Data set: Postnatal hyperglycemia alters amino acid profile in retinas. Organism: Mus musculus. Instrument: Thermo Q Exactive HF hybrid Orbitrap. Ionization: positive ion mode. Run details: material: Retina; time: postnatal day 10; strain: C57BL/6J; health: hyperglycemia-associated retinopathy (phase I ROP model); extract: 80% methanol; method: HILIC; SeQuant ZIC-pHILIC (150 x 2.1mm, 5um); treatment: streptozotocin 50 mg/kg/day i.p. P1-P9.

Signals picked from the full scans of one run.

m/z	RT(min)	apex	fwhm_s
97.0290	12.80	2.0e5	13
192.0500	12.80	6.8e4	16
223.0923	12.80	4.1e4	13
338.0760	12.82	2.7e5	12
221.0766	12.82	2.3e5	15
299.9697	12.82	8.2e4	23
213.0155	12.82	6.4e4	15
337.9797	12.82	5.9e4	13
112.0509	12.85	3.1e5	15
240.0029	12.85	9.5e4	12
261.9849	12.85	4.6e4	24
402.0560	12.87	1.1e5	12
248.0874	12.87	7.4e4	19
241.0308	12.87	5.0e4	19
502.9448	12.87	4.2e4	12
422.0358	12.87	4.1e4	14
346.0407	12.87	3.9e4	15
204.0864	12.87	3.8e4	14
218.9840	12.89	4.9e4	36
274.0709	12.92	5.3e4	14
270.0638	12.94	5.0e5	17
278.0632	12.94	2.4e5	12
98.9847	12.94	2.3e5	18
261.0367	12.94	1.5e5	26
243.0261	12.94	1.3e5	26
116.0111	12.94	1.3e5	15
140.0108	12.94	8.4e4	17
459.9026	12.94	6.8e4	13
379.9360	12.94	5.9e4	22
196.9609	12.94	3.9e4	18
305.1088	12.94	3.9e4	14
109.0289	12.97	7.9e4	12
334.1176	12.99	7.1e4	16
120.1022	12.99	4.3e4	9
335.0734	13.01	3.0e5	12
283.0186	13.01	1.1e5	22
336.8937	13.01	7.1e4	18
304.0788	13.01	5.3e4	19
353.9203	13.01	4.5e4	19
256.9274	13.03	1.4e5	23
171.0052	13.05	3.9e4	13
279.6857	13.08	1.2e5	24
278.9094	13.08	7.0e4	21
184.0288	13.08	5.7e4	8
358.8756	13.08	3.8e4	20
198.0758	13.10	5.5e4	16
176.9614	13.12	2.1e5	38
233.1130	13.14	3.9e5	13
257.0892	13.14	6.5e4	17
572.2708	13.19	7.5e4	20
240.9246	13.19	5.8e4	23
508.0031	13.21	2.1e5	21
273.0366	13.21	2.1e5	13
947.9644	13.21	2.0e5	26
142.9481	13.21	1.8e5	20
219.0051	13.21	1.2e5	12
237.0155	13.21	1.1e5	13
389.1316	13.21	9.0e4	13
310.1127	13.21	7.3e4	13
469.0495	13.21	6.3e4	11
308.0742	13.21	6.0e4	12
758.5722	13.21	6.0e4	27
329.1564	13.21	5.9e4	16
346.0408	13.21	4.0e4	12
313.0290	13.23	1.3e5	13
291.0472	13.23	5.0e4	13
101.1079	13.23	4.4e4	23
285.1206	13.25	3.9e4	29
758.9729	13.28	1.3e5	30
758.7727	13.28	1.2e5	31
321.0577	13.28	4.9e4	16
232.1401	13.28	4.2e4	21
948.2144	13.30	4.0e5	30
303.0472	13.30	1.5e5	15
343.0398	13.30	5.5e4	15
218.1245	13.30	5.3e4	15
948.4646	13.32	4.0e5	31
205.0818	13.32	2.4e5	14
778.1353	13.32	1.5e5	23
522.2029	13.32	1.3e5	19
316.0788	13.32	7.9e4	14
276.1550	13.35	2.7e5	18
262.0503	13.35	1.4e5	45
759.1730	13.35	9.3e4	33
778.3860	13.35	8.4e4	22
184.1182	13.35	6.5e4	29
527.1584	13.35	5.8e4	19
212.1504	13.35	5.6e4	26
777.6340	13.37	1.0e5	23
198.0273	13.39	1.3e5	11
190.1184	13.39	6.7e4	14
589.0445	13.42	2.3e5	15
948.9646	13.42	1.8e5	38
777.8843	13.42	1.8e5	21
105.0428	13.42	6.8e4	38
665.0396	13.42	6.8e4	15
184.0277	13.42	6.6e4	26
212.0384	13.42	5.9e4	11
759.3735	13.42	5.6e4	30
426.9912	13.42	5.6e4	17
990.9811	13.42	4.9e4	21
567.0624	13.42	4.2e4	14
97.0290	13.42	3.7e4	15
213.0982	13.44	4.6e5	130
233.1493	13.44	1.6e5	13
359.0846	13.44	1.6e5	13
484.1167	13.44	1.3e5	19
562.1551	13.44	1.1e5	13
176.0375	13.46	4.6e5	10
274.0141	13.49	3.6e5	11
219.1337	13.49	9.6e4	13
949.2154	13.49	9.2e4	44
278.0213	13.49	4.3e4	11
618.0740	13.51	2.6e5	36
366.0962	13.51	1.6e5	11
383.1157	13.51	1.4e5	18
618.3249	13.51	1.1e5	35
572.7676	13.51	1.1e5	19
572.5169	13.51	1.0e5	18
319.1132	13.51	9.5e4	14
88.0222	13.51	5.9e4	15
134.0271	13.51	4.8e4	12
763.0191	13.51	4.5e4	12
231.0108	13.51	4.4e4	17
210.0971	13.51	4.1e4	38
304.1613	13.53	1.8e5	15
706.2264	13.53	1.3e5	33
245.0563	13.53	7.7e4	16
262.1394	13.53	5.9e4	14
341.0953	13.53	5.0e4	11
291.1190	13.58	1.3e5	12
184.0285	13.58	3.9e4	32
405.1614	13.60	3.1e5	12
618.5747	13.60	4.3e4	8
617.9488	13.62	2.6e5	35
617.8235	13.62	2.2e5	33
727.1234	13.62	1.4e5	9
365.0622	13.62	7.4e4	13
442.0426	13.62	7.0e4	14
462.0421	13.62	5.9e4	16
505.0843	13.62	4.3e4	16
322.0353	13.62	3.8e4	16
823.9299	13.62	3.8e4	30
618.1994	13.64	1.7e5	35
334.1241	13.64	1.7e5	12
538.0833	13.64	3.7e4	16
618.4506	13.67	6.2e4	36
587.6190	13.69	8.7e4	14
706.5128	13.69	6.4e4	33
506.0061	13.69	4.0e4	12
290.1455	13.71	6.6e4	15
706.0835	13.73	1.3e5	33
744.0832	13.73	1.3e5	14
668.1562	13.73	4.8e4	11
372.5446	13.76	1.9e5	15
212.0393	13.76	4.7e4	10
283.0186	13.78	2.3e5	17
337.1714	13.78	1.6e5	16
617.6980	13.78	7.5e4	32
278.0632	13.81	3.6e5	15
225.0157	13.81	1.3e5	14
706.3695	13.81	1.0e5	36
127.0392	13.81	8.7e4	14
98.9847	13.81	5.6e4	19
158.0447	13.81	4.8e4	13
243.0262	13.83	1.4e5	15
705.9400	13.83	1.1e5	33
375.1144	13.83	6.9e4	15
245.0766	13.83	6.4e4	11
488.1640	13.83	5.9e4	17
446.1168	13.83	5.4e4	14
212.1514	13.83	5.1e4	21
587.1098	13.83	4.4e4	11
823.5963	13.83	3.9e4	29
207.0051	13.83	3.9e4	13
581.1940	13.86	4.9e5	9
84.0450	13.86	4.2e5	15
261.0368	13.86	3.5e5	17
408.1611	13.86	2.6e5	15
287.0870	13.86	2.5e5	13
343.0535	13.86	2.3e5	15
538.1679	13.86	1.3e5	15
322.1242	13.86	1.1e5	11
102.0555	13.86	1.1e5	15
123.0555	13.86	9.0e4	38
609.1888	13.86	8.4e4	10
352.1169	13.86	7.4e4	14
475.2034	13.86	7.1e4	14
349.0615	13.86	6.7e4	14
260.0763	13.86	6.5e4	13
447.0385	13.86	5.8e4	17
626.2156	13.86	5.5e4	9
241.0816	13.86	5.4e4	13
88.0399	13.86	5.4e4	14
269.0767	13.86	4.6e4	13
603.1762	13.86	4.6e4	11
304.0247	13.86	4.4e4	10
706.6554	13.86	4.0e4	36
299.0848	13.88	3.6e5	14
263.0871	13.88	2.3e5	18
